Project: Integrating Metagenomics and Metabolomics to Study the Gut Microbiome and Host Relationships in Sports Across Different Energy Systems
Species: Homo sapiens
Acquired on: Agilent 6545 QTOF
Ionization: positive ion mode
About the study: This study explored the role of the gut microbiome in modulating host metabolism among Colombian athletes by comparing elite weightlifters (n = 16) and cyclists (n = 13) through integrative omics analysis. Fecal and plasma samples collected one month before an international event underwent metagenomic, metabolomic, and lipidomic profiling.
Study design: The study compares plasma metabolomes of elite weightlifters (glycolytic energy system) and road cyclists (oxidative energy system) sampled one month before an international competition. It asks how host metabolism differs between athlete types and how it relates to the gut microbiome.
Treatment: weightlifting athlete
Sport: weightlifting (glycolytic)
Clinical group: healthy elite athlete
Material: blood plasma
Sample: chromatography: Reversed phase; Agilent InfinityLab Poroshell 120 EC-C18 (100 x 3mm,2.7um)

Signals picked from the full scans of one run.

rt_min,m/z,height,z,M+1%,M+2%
4.47,260.186,6.2e3,-,-,-
4.47,122.054,1.7e3,-,-,-
4.49,79.007,1.4e3,-,-,-
4.50,564.359,6.3e3,1,28,-
4.52,109.101,5.2e3,-,-,-
4.55,460.276,1.7e3,-,-,-
4.60,67.998,2.0e3,-,-,-
4.62,130.065,5.3e3,-,-,-
4.63,85.945,1.7e3,-,-,-
4.63,88.952,1.2e3,-,-,-
4.67,608.385,4.1e3,-,-,-
4.72,193.086,6.5e3,-,-,-
4.73,179.070,5.3e3,-,-,-
4.73,304.213,4.5e3,-,-,-
4.73,165.055,1.4e3,-,-,-
4.77,504.303,2.0e3,-,-,-
4.80,652.412,2.8e3,-,-,-
4.80,132.080,1.3e3,-,-,-
4.82,149.045,3.6e3,-,-,-
4.82,151.024,2.6e3,-,-,-
4.85,87.924,1.6e3,-,-,-
4.90,400.218,1.5e3,-,-,-
4.91,243.006,1.3e3,-,-,-
4.95,548.328,3.9e3,1,28,-
4.96,99.958,1.4e3,-,-,-
4.98,114.091,1.2e3,-,-,-
5.01,679.513,3.5e3,-,-,-
5.06,117.935,1.5e3,-,-,-
5.06,225.131,1.2e3,-,-,-
5.13,444.244,1.5e3,-,-,-
5.16,100.957,1.4e3,-,-,-
5.19,121.072,1.6e3,-,-,-
5.19,195.120,1.2e3,-,-,-
5.26,636.380,5.2e3,-,-,-
5.28,103.055,5.4e3,-,-,-
5.28,77.039,1.8e3,-,-,-
5.31,98.994,2.8e3,-,-,-
5.31,99.003,2.6e3,-,-,-
5.31,102.947,1.6e3,-,-,-
5.34,488.270,3.2e3,-,-,-
5.36,72.946,2.3e3,-,-,-
5.36,206.917,1.3e3,-,-,-
5.38,601.266,1.7e3,1,43,-
5.39,680.407,2.5e3,-,-,-
5.44,227.128,2.8e3,-,-,-
5.44,453.342,1.6e3,-,-,-
5.52,532.297,4.6e3,1,22,-
5.52,584.262,2.2e3,-,-,-
5.52,299.139,1.7e3,-,-,-
5.57,227.129,1.6e3,-,-,-
5.59,195.122,1.3e3,-,-,-
5.64,118.098,1.3e3,-,-,-
5.67,576.323,5.0e3,-,-,-
5.67,149.023,1.3e3,-,-,-
5.76,165.054,1.3e3,-,-,-
5.82,620.350,5.1e3,1,40,-
5.82,156.974,1.9e3,-,-,-
5.84,85.945,1.8e3,-,-,-
5.92,114.948,1.3e3,-,-,-
5.95,664.375,5.1e3,1,43,-
5.95,73.938,1.2e3,-,-,-
5.97,310.201,4.4e3,1,29,-
6.02,300.218,2.8e3,-,-,-
6.07,708.402,1.8e3,-,-,-
6.17,72.946,2.4e3,-,-,-
6.20,130.066,4.4e3,-,-,-
6.22,73.938,1.4e3,-,-,-
6.22,273.221,1.4e3,-,-,-
6.22,121.101,1.3e3,-,-,-
6.28,251.128,1.5e3,-,-,-
6.30,309.185,1.6e3,-,-,-
6.30,145.101,1.3e3,-,-,-
6.32,345.206,2.5e3,-,-,-
6.32,119.088,1.3e3,-,-,-
6.35,332.243,8.3e3,-,-,-
6.35,255.211,1.9e3,-,-,-
6.37,361.201,6.3e3,-,-,-
6.37,97.008,1.9e3,-,-,-
6.45,332.244,6.0e3,-,-,-
6.47,67.998,1.6e3,-,-,-
6.47,102.013,1.2e3,-,-,-
6.53,122.054,1.5e3,-,-,-
6.55,312.217,1.4e3,-,-,-
6.56,107.049,2.8e3,-,-,-
6.56,77.039,1.5e3,-,-,-
6.65,221.190,2.9e3,1,21,-
6.65,119.088,2.0e3,-,-,-
6.66,302.233,6.2e3,-,-,-
6.68,117.935,1.9e3,-,-,-
6.71,312.217,4.0e3,1,14,-
6.80,77.941,1.6e3,-,-,-
6.80,302.233,1.5e3,-,-,-
6.83,299.110,2.2e3,-,-,-
6.83,140.069,1.4e3,-,-,-
6.85,157.049,2.2e3,-,-,-
6.86,462.268,2.9e3,1,25,-
6.88,270.279,2.3e3,-,-,-
6.88,498.290,1.8e3,-,-,-
6.88,480.277,1.6e3,-,-,-
6.89,194.118,4.9e3,-,-,-
6.91,106.943,1.7e3,-,-,-
6.99,270.198,1.8e3,-,-,-
6.99,102.091,1.4e3,-,-,-
7.01,253.195,5.1e3,-,-,-
7.01,113.964,2.4e3,-,-,-
7.01,505.146,2.1e3,-,-,-
7.01,346.009,1.9e3,-,-,-
7.01,67.998,1.6e3,-,-,-
7.03,100.957,1.7e3,-,-,-
7.03,118.098,1.3e3,-,-,-
7.04,465.322,7.9e3,1,40,-
7.09,109.101,2.5e3,-,-,-
7.11,135.044,5.0e3,-,-,-
7.14,123.117,1.2e3,-,-,-
7.18,198.185,3.7e3,-,-,-
7.18,226.180,3.4e3,-,-,-
7.18,107.086,1.4e3,-,-,-
7.19,151.075,3.2e3,-,-,-
7.21,414.299,1.3e3,-,-,-
7.22,165.054,1.6e3,-,-,-
7.24,255.159,2.6e3,-,-,-
7.26,294.168,1.9e3,-,-,-
7.26,130.065,1.5e3,-,-,-
7.26,102.947,1.3e3,-,-,-
7.27,347.222,4.8e3,1,26,-
7.27,338.233,2.3e3,-,-,-
7.27,498.288,1.2e3,-,-,-
7.29,283.242,2.6e3,-,-,-
7.34,105.034,1.3e3,-,-,-
7.36,358.259,2.8e3,1,24,-
7.39,106.992,2.3e3,-,-,-
7.41,777.693,3.7e3,-,-,-
7.41,75.974,1.3e3,-,-,-
7.42,116.974,1.2e3,-,-,-
7.44,122.054,1.2e3,-,-,-
7.46,90.903,1.2e3,-,-,-
7.47,207.175,2.2e3,-,-,-
7.47,112.099,1.3e3,-,-,-
7.49,246.152,2.5e3,-,-,-
7.51,463.306,6.0e3,-,-,-
7.51,77.941,1.8e3,-,-,-
7.52,106.942,1.9e3,-,-,-
7.54,1072.743,1.8e3,-,-,-
7.54,663.765,1.6e3,-,-,-
7.55,948.082,8.0e3,1,10,-
7.55,948.368,7.2e3,-,-,-
7.55,947.939,6.8e3,-,-,-
7.55,947.796,4.7e3,-,-,-
7.55,804.811,4.0e3,-,-,-
7.55,804.936,3.5e3,-,-,-
7.55,919.782,3.2e3,-,-,-
7.55,830.324,2.8e3,-,-,-
7.55,715.722,2.6e3,-,-,-
7.55,664.064,2.3e3,-,-,-
7.55,512.268,2.0e3,-,-,-
7.55,829.322,1.9e3,-,-,-
7.55,919.495,1.4e3,1,55,-
7.57,737.623,7.9e3,3,72,-
7.57,737.735,7.9e3,-,-,-
7.57,829.449,4.7e3,1,31,-
7.57,805.062,3.2e3,-,-,-
7.57,948.656,3.1e3,-,-,-
7.57,919.926,2.9e3,-,-,-
7.57,257.227,2.6e3,-,-,-
7.57,920.068,2.5e3,-,-,-
7.57,920.209,2.1e3,-,-,-
7.57,804.688,2.0e3,2,126,-
7.57,715.835,1.9e3,-,-,-
7.57,1072.907,1.8e3,3,111,-
7.57,737.287,1.4e3,-,-,-
7.57,948.268,1.2e3,-,-,-
7.59,737.512,5.6e3,3,106,-
7.59,948.511,5.4e3,-,-,-
7.59,830.200,4.1e3,-,-,-
7.59,738.068,4.0e3,-,-,-
7.59,737.399,3.6e3,1,15,-
7.59,663.964,2.9e3,-,-,-
7.59,299.139,2.9e3,-,-,-
7.59,919.638,2.6e3,-,-,-
7.59,715.612,1.6e3,-,-,-
7.59,583.254,1.6e3,-,-,-
7.59,947.651,1.4e3,-,-,-
7.59,948.282,1.2e3,-,-,-
7.60,87.924,2.0e3,-,-,-
7.60,948.799,1.9e3,-,-,-
7.60,805.308,1.6e3,-,-,-
7.62,663.862,2.0e3,2,55,-
7.62,1073.075,2.0e3,-,-,-
7.62,663.761,1.3e3,2,122,-
7.62,715.499,1.3e3,-,-,-
7.65,463.306,1.5e3,-,-,-
7.65,805.316,1.5e3,-,-,-
7.65,664.163,1.2e3,-,-,-
7.67,209.119,2.0e3,-,-,-
7.67,119.087,1.5e3,-,-,-
7.67,102.055,1.4e3,-,-,-
7.69,412.285,2.5e3,-,-,-
7.69,430.296,2.1e3,-,-,-
7.69,466.317,2.0e3,-,-,-
7.69,210.186,1.4e3,-,-,-
